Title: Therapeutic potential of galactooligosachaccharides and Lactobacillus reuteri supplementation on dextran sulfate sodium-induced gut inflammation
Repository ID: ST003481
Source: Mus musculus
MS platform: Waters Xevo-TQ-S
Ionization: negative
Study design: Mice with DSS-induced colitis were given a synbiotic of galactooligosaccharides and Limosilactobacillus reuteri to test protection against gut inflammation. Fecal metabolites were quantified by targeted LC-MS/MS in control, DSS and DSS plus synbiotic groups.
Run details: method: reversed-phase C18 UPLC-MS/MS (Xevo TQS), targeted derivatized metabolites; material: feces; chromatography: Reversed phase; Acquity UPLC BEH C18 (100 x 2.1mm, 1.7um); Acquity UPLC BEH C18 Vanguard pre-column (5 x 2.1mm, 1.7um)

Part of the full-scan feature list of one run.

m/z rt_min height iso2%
359.100 6.37 3.3e5 -
359.100 6.90 5.5e3 -
